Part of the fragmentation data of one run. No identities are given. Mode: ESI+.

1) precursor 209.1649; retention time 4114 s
83.085 3
84.081 3
96.081 6
98.096 3
100.112 90
110.060 11
122.060 2
127.087 64
139.087 100
192.138 6
209.165 2

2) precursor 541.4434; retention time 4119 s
162.980 3
180.006 4
184.817 3
201.102 48
276.317 4
310.114 4
431.266 4
451.420 4
453.343 20
454.347 12
455.350 29
490.410 3
495.118 5
498.120 4
523.114 100
524.118 14
527.154 4

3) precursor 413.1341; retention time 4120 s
249.112 3
367.693 2
368.077 13
369.080 100
369.184 3
396.069 15
396.128 9
396.420 5

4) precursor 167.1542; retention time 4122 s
75.051 3
90.069 2
113.057 3
122.096 61
124.112 17
126.128 52
135.853 2
138.115 7
139.123 100
144.886 3
146.136 2
150.128 8
152.131 4
167.154 6

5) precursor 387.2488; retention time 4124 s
337.212 4
338.216 20
355.223 7
356.226 25
369.238 18
370.242 100

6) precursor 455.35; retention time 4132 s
209.165 19
210.149 4
210.168 18
211.152 4
226.191 6
227.195 6
327.284 3
336.228 6
337.232 19
418.326 6
436.336 100
437.339 16
455.350 3

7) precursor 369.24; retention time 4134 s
210.149 9
227.176 3
228.159 4
242.175 5
337.212 88
350.066 12
351.069 100

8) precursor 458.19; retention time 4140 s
149.874 3
202.876 3
211.754 3
311.314 3
350.066 9
367.057 3
368.077 6
385.103 9
409.227 3
413.134 31
423.332 8
431.105 5
435.064 4
437.341 5
439.345 31
440.127 5
440.341 11
441.341 100

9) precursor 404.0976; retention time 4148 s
111.068 2
122.007 3
157.183 3
252.269 3
310.088 3
338.216 4
339.218 11
340.221 4
359.059 25
363.828 3
369.238 5
370.242 13
371.244 100
372.247 40
385.260 4
385.848 3
386.066 3
398.168 2

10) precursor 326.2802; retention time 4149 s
94.972 3
100.112 8
133.970 3
143.852 3
169.002 3
182.154 11
182.190 5
199.217 5
209.165 100
210.149 96
227.175 44
237.245 3
274.308 3
281.196 4
294.207 13
308.270 98
309.254 8
309.271 4

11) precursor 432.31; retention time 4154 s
133.150 2
190.142 2
243.268 2
267.123 3
351.163 2
351.199 5
369.210 3
386.087 11
387.091 100
387.178 12
387.196 10
396.051 6
413.705 2
414.064 6
414.078 7
418.088 10

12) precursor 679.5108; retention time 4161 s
209.166 6
210.150 3
226.193 3
326.282 7
336.230 12
337.214 3
417.325 2
435.335 24
436.319 6
452.362 13
453.346 6
552.451 4
562.399 7
569.478 4
643.494 8
661.505 100
662.508 45
679.514 4

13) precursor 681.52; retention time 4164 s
209.165 5
326.281 4
327.284 3
336.229 7
337.232 7
435.334 11
436.337 22
437.320 4
452.361 4
453.364 7
454.347 4
553.452 4
563.400 5
570.479 3
644.495 7
662.506 100
663.509 29
681.519 48

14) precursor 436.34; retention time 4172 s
166.159 2
182.154 2
209.165 25
210.149 19
210.168 8
211.152 5
226.191 52
227.195 16
228.159 5
309.253 3
325.296 2
326.280 4
335.244 5
336.228 100
337.232 55
417.322 35
418.326 27

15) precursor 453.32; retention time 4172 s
209.165 13
210.149 4
226.192 6
336.228 13
343.307 2
417.323 3
435.333 100

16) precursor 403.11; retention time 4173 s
337.213 2
338.216 4
339.218 15
358.056 17
369.238 9
370.242 30
371.244 100
385.260 4

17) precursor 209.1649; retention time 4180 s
82.065 2
83.086 5
84.081 3
96.081 6
98.097 2
100.112 90
110.060 11
122.060 2
127.087 64
139.087 100
192.138 8
209.164 2

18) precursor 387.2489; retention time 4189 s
337.212 4
338.216 19
355.223 7
356.226 25
369.238 16
370.242 100

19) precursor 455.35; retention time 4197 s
209.165 24
210.149 5
210.168 23
211.152 5
211.172 2
226.191 6
227.195 7
327.284 2
336.228 7
337.232 20
338.234 4
418.326 6
436.337 100
437.339 40

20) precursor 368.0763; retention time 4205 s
337.212 14
350.066 73
351.069 100

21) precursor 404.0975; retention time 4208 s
125.918 3
140.889 3
157.196 3
174.078 3
267.926 4
274.068 3
277.980 3
336.221 3
339.218 14
340.217 4
359.059 38
369.239 6
370.243 12
371.245 100
372.247 41

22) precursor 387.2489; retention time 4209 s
227.175 3
228.159 2
337.212 31
355.223 31
369.080 4
369.238 100

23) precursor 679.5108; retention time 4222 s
209.166 7
210.150 3
226.193 3
326.282 6
336.230 12
337.214 3
417.325 3
435.336 25
436.320 6
452.362 12
453.345 5
552.451 4
562.399 7
569.478 4
643.494 7
661.505 100
662.508 44

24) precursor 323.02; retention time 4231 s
251.034 8
295.024 10
304.024 100
305.028 34
323.019 9

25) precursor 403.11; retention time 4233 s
337.213 3
338.216 8
339.218 14
358.056 51
369.239 7
370.242 42
371.244 100
384.258 2
385.260 4

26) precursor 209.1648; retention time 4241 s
82.065 3
83.085 4
84.081 3
96.081 5
98.096 2
100.112 92
110.060 12
122.060 3
127.087 67
139.087 100
192.139 6
209.165 3

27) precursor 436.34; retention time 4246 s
166.159 3
182.154 2
209.165 25
210.149 17
210.168 8
211.152 6
226.191 50
227.195 14
228.159 4
309.254 3
325.296 2
326.280 5
335.244 5
336.228 100
337.232 52
417.322 34
418.326 25

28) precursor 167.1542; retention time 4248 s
80.939 3
122.097 47
124.112 12
126.128 56
138.115 8
139.123 100
150.128 9
167.154 7

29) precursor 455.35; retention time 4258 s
209.165 23
210.149 5
210.168 23
211.152 5
211.172 2
226.191 7
227.195 7
327.284 3
336.228 7
337.232 20
338.234 4
418.326 6
435.332 2
436.336 100
437.339 36

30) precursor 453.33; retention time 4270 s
209.165 13
210.149 4
226.192 6
336.229 13
417.323 3
435.334 100

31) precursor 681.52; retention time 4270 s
209.165 7
210.169 4
226.192 4
326.281 4
327.284 5
336.229 9
337.232 10
435.334 18
436.337 35
437.341 5
452.361 4
453.364 8
454.347 5
553.452 4
563.400 6
644.495 7
662.506 100
663.508 40

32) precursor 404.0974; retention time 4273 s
117.996 5
120.959 4
149.881 4
156.071 5
185.044 4
197.223 5
252.010 4
285.058 5
293.845 5
339.218 9
349.916 4
358.056 9
359.059 63
359.105 6
371.244 100
372.247 45
385.260 7
395.180 5

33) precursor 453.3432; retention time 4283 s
209.165 14
210.150 4
226.192 6
336.229 13
417.324 3
435.334 100

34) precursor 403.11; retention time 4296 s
337.212 2
338.216 5
339.218 11
340.045 4
358.056 100
369.238 5
370.242 31
371.245 62
384.766 2
385.258 3

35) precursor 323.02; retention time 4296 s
251.034 8
295.024 12
304.024 100
305.028 38
323.019 9

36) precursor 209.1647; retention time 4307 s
82.065 3
83.085 6
84.081 4
96.081 4
98.097 2
100.112 99
110.060 8
122.060 2
127.087 57
139.087 100
192.138 6
209.164 3

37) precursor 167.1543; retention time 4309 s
56.920 4
57.022 4
63.985 4
88.935 4
91.096 3
91.098 3
96.940 4
112.112 7
115.867 4
122.096 56
124.112 11
126.128 63
138.115 9
139.123 100
147.190 4
150.128 15
167.154 7

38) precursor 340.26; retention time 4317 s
209.165 5
210.149 25
211.152 2
227.175 17
228.160 6
267.723 3
276.728 100
277.229 23
322.035 27
322.248 2
331.254 59
331.756 14

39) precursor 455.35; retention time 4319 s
209.165 26
210.149 6
210.168 25
211.152 5
211.171 3
226.191 7
227.195 8
327.284 3
336.228 8
337.232 22
338.234 6
418.326 7
419.329 3
435.332 5
436.336 100
437.339 77

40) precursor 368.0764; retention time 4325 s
323.038 2
337.212 13
350.066 62
351.069 100

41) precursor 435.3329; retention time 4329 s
166.159 2
182.154 2
209.165 25
210.149 20
210.168 11
211.152 6
226.191 56
227.195 19
228.160 6
229.163 2
308.270 2
309.254 3
326.280 4
335.244 5
336.228 100
337.232 73
417.322 31
418.326 33

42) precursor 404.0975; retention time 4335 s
176.898 5
206.007 6
242.013 5
248.290 7
287.168 6
310.287 6
333.156 7
339.218 10
340.220 6
358.055 12
359.059 100
362.117 6
369.238 8
371.244 87
372.247 30

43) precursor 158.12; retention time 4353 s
113.060 11
114.091 34
140.107 100
141.139 3

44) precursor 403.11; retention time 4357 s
337.212 3
338.216 4
339.218 10
340.044 3
358.056 100
369.238 4
370.242 23
371.244 59
384.766 3
385.260 4

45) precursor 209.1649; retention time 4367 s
82.065 3
83.086 5
84.081 2
96.081 6
100.112 99
110.060 13
127.087 65
139.087 100
192.138 7
209.164 3

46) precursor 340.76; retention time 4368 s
209.165 5
210.149 27
211.152 3
227.175 19
228.159 6
267.723 2
276.728 100
277.229 26
277.731 3
322.035 18
323.038 3
331.254 65
331.756 24

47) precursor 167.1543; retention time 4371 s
50.069 4
60.006 3
109.106 3
117.904 3
122.096 59
122.874 4
124.112 17
126.128 56
138.115 6
139.123 100
148.155 3
150.128 15
152.131 5
167.154 5

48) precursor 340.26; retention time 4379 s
209.165 5
210.149 29
227.175 19
228.159 6
267.723 3
276.728 100
277.229 25
322.035 38
331.254 72
331.756 17

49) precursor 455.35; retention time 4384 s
209.165 26
210.149 6
210.168 28
211.152 5
211.171 3
226.191 8
227.195 8
327.284 3
336.228 8
337.232 24
338.234 6
418.326 6
419.329 3
435.333 5
436.336 100
437.339 84

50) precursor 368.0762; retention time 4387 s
323.038 2
337.212 10
350.066 57
351.069 100

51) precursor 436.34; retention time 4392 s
182.154 3
209.165 26
210.149 19
210.168 9
211.152 6
226.192 53
227.195 16
228.159 4
309.254 3
326.280 3
335.244 5
336.228 100
337.232 63
417.322 31
418.326 29

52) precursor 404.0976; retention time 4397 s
139.184 6
151.087 6
173.834 6
176.081 5
242.999 6
269.269 5
337.151 6
338.926 5
358.060 14
359.059 100
370.241 9
371.244 38
372.249 15
373.129 6

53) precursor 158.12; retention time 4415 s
106.992 3
112.112 2
113.060 10
114.091 36
116.976 2
140.107 100

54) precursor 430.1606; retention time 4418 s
120.023 4
126.140 2
178.967 2
192.897 2
208.953 3
210.951 3
237.959 2
318.922 9
319.924 4
320.919 15
325.000 2
326.176 3
334.779 2
368.076 16
385.103 100
402.776 3
413.079 4

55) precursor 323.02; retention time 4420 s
251.034 12
295.024 17
304.024 100
305.028 32
323.019 12

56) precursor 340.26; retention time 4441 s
209.165 6
210.149 27
211.152 2
227.176 20
228.160 7
267.723 3
276.728 100
277.229 26
294.040 2
312.050 3
322.035 66
331.254 66
331.755 23

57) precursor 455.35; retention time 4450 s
209.165 16
210.149 3
210.168 17
211.152 3
226.191 5
227.195 5
336.228 6
337.232 16
338.234 5
418.326 4
419.329 2
435.333 6
436.337 65
437.339 100

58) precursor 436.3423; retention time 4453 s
182.154 2
209.165 26
210.149 20
210.168 10
211.152 7
226.191 55
227.195 23
228.160 5
229.163 3
309.253 2
325.296 2
326.281 2
335.244 5
336.228 100
337.232 77
417.322 29
418.326 38

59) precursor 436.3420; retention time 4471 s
120.024 18
159.172 6
209.165 14
210.149 10
210.169 22
211.152 9
226.191 32
227.195 28
228.198 15
286.888 7
322.915 9
324.913 13
336.227 19
337.231 79
338.234 100
408.729 7
418.326 11
419.329 51

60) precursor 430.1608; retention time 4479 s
208.954 3
318.923 6
320.919 13
342.019 4
368.077 20
384.767 6
385.103 100
385.243 3

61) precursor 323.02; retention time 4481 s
251.034 11
295.024 15
304.024 100
305.028 38
323.019 11

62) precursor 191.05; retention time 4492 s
56.061 7
71.978 8
91.953 8
98.976 10
116.987 24
119.003 12
119.011 8
120.024 17
129.959 54
144.982 65
145.990 100
159.967 7
160.052 6
162.992 8
163.037 9
175.049 45
175.965 9
189.092 7

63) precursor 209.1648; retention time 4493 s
83.085 4
84.081 3
96.081 5
98.096 2
100.112 85
110.060 8
120.024 2
127.087 60
139.087 100
192.138 8

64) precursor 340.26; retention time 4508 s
209.165 4
210.149 25
211.153 3
227.175 15
228.159 6
267.723 3
276.728 100
277.229 25
294.039 2
312.050 3
322.035 80
324.987 3
331.254 54
331.756 21

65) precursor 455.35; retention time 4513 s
209.165 14
210.149 3
210.168 12
211.152 3
226.192 5
227.195 5
336.228 4
337.232 13
338.234 5
418.326 4
419.329 2
435.333 6
436.337 54
437.339 100

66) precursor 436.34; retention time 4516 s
209.165 24
210.149 15
210.168 12
211.152 8
226.191 46
227.195 27
228.160 3
229.163 3
309.253 2
326.280 4
335.244 4
336.228 73
337.232 100
417.322 17
418.326 41

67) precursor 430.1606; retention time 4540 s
143.099 2
208.758 2
208.952 6
210.949 3
267.089 2
304.723 2
318.922 19
320.919 24
341.026 2
350.374 2
368.078 10
384.767 4
385.103 100
412.145 2

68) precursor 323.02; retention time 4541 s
223.039 2
251.034 16
252.037 2
295.024 24
296.027 4
304.024 100
305.028 41
323.019 18

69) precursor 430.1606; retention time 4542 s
208.953 4
210.950 3
318.922 11
320.919 21
386.087 100
413.077 3

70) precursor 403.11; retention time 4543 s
300.135 2
340.046 5
358.056 100
370.239 3
371.244 12
384.766 11

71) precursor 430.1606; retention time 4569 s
208.953 6
318.922 16
320.919 27
386.087 100
413.077 4

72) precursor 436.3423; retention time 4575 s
120.024 4
166.159 2
209.165 28
210.149 21
210.168 13
211.152 9
226.191 55
227.195 29
228.160 3
229.163 2
308.269 2
318.215 2
326.280 6
335.245 4
336.228 88
337.232 100
417.322 23
418.326 42

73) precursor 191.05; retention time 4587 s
57.050 5
87.124 5
88.940 5
90.945 5
98.977 11
99.985 4
103.997 5
116.987 23
119.003 16
119.927 4
129.959 71
144.982 56
145.990 100
146.998 9
175.049 36
175.921 8
175.964 11

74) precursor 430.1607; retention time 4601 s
120.024 5
145.186 3
208.953 8
210.950 4
318.922 19
319.926 5
320.919 34
341.018 3
342.019 13
360.030 3
368.077 11
384.766 9
385.103 100

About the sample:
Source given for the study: environmental samples
MS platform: LTQ Orbitrap Velos Pro
Sample: setting: Laurel stream; material: stream water; treatment: DBNPA biocide; time: day 7; microcosm type: biotic; health: hydraulic fracturing impacted
Data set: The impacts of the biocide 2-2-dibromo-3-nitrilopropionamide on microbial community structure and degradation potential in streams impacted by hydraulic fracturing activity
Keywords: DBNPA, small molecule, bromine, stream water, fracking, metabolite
